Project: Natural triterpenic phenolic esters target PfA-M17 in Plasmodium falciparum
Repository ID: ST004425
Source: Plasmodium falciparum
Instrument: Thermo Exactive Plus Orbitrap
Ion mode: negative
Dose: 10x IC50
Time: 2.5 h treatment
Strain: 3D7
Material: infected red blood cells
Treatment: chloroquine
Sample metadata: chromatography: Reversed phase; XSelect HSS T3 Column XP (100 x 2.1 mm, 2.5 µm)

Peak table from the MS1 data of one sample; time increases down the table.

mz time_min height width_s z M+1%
341.315 19.51 1.8e6 18 1 23
395.254 19.51 9.4e5 15 - -
615.435 19.51 6.7e5 4 - -
636.419 19.51 4.8e5 4 - -
359.225 19.51 4.6e5 13 - -
385.225 19.51 4.5e5 8 - -
745.508 19.51 4.2e5 2 - -
368.290 19.51 3.8e5 4 - -
316.226 19.52 2.6e6 5 1 22
422.289 19.52 1.4e6 5 - -
644.461 19.52 8.9e5 4 1 38
413.336 19.52 8.2e5 9 - -
561.388 19.52 7.7e5 8 - -
435.284 19.53 3.6e6 9 1 28
370.214 19.53 2.2e6 6 1 28
332.221 19.53 2.2e6 5 1 21
373.261 19.53 1.6e6 8 1 25
467.347 19.53 1.0e6 5 - -
332.269 19.53 6.3e5 5 - -
577.383 19.53 4.0e5 6 - -
669.482 19.53 3.8e5 3 - -
315.227 19.54 2.7e6 7 1 14
661.549 19.54 1.5e6 6 1 42
357.227 19.54 1.4e6 12 1 20
492.367 19.54 6.6e5 3 - -
278.211 19.54 4.6e5 11 - -
497.430 19.54 4.4e5 3 - -
364.259 19.54 4.4e5 11 - -
433.269 19.54 3.8e5 7 - -
347.232 19.55 1.3e6 10 1 23
386.209 19.55 9.2e5 4 - -
405.274 19.55 6.4e5 8 - -
494.394 19.55 5.1e5 4 - -
465.295 19.55 5.0e5 11 - -
394.270 19.55 4.8e5 5 - -
566.451 19.55 3.9e5 5 - -
333.253 19.55 3.8e5 7 - -
339.300 19.55 3.3e6 7 1 22
346.222 19.55 3.1e6 4 1 17
318.227 19.55 2.2e6 11 1 16
316.248 19.55 1.9e6 5 1 21
427.352 19.55 1.8e6 9 - -
441.404 19.55 1.7e6 5 1 26
322.237 19.55 1.3e6 7 - -
372.274 19.55 1.1e6 7 - -
413.264 19.55 9.3e5 16 - -
274.201 19.55 8.2e5 6 - -
256.227 19.55 6.1e5 4 - -
361.225 19.55 5.9e5 6 - -
258.206 19.55 5.9e5 5 - -
367.222 19.55 4.4e5 8 - -
375.276 19.56 3.4e6 7 1 21
340.248 19.56 2.2e6 5 1 19
325.248 19.56 2.1e6 7 1 23
252.196 19.56 1.0e6 14 - -
666.612 19.56 8.8e5 11 - -
305.207 19.56 8.7e5 4 - -
334.178 19.56 7.9e5 10 - -
281.186 19.56 6.2e5 8 - -
280.227 19.56 5.9e5 4 - -
377.243 19.56 4.7e5 45 - -
354.245 19.56 4.3e5 11 - -
416.300 19.56 4.1e5 3 - -
318.170 19.56 4.1e5 6 - -
437.263 19.56 3.8e5 12 - -
392.243 19.57 1.1e6 11 - -
281.175 19.57 6.5e5 8 - -
294.217 19.57 5.4e5 8 - -
293.222 19.57 4.9e5 9 - -
267.206 19.57 4.5e5 15 - -
570.446 19.57 4.0e5 4 - -
421.305 19.57 3.8e5 7 - -
400.232 19.58 1.4e6 7 - -
306.183 19.58 1.2e6 7 - -
343.223 19.58 9.2e5 6 - -
452.336 19.58 5.8e5 3 - -
283.201 19.58 4.1e5 10 - -
334.285 19.58 4.0e5 3 - -
341.195 19.59 1.8e6 7 1 19
384.237 19.59 1.8e6 7 1 21
389.243 19.59 1.6e6 6 - -
373.221 19.59 1.4e6 4 - -
403.258 19.59 1.4e6 7 1 35
331.222 19.59 8.4e5 5 - -
507.341 19.59 8.2e5 4 - -
537.388 19.59 7.5e5 5 - -
271.201 19.59 7.2e5 4 - -
431.310 19.59 6.9e5 19 - -
438.284 19.59 6.8e5 10 - -
542.476 19.59 6.3e5 6 - -
436.304 19.59 6.0e5 3 - -
662.472 19.59 5.4e5 5 - -
466.363 19.59 5.4e5 7 - -
629.450 19.59 4.8e5 3 - -
440.336 19.59 4.8e5 5 - -
319.214 19.59 4.6e5 7 - -
424.352 19.59 4.3e5 5 - -
291.206 19.59 4.2e5 8 - -
591.399 19.59 4.2e5 2 - -
308.180 19.59 4.0e5 3 - -
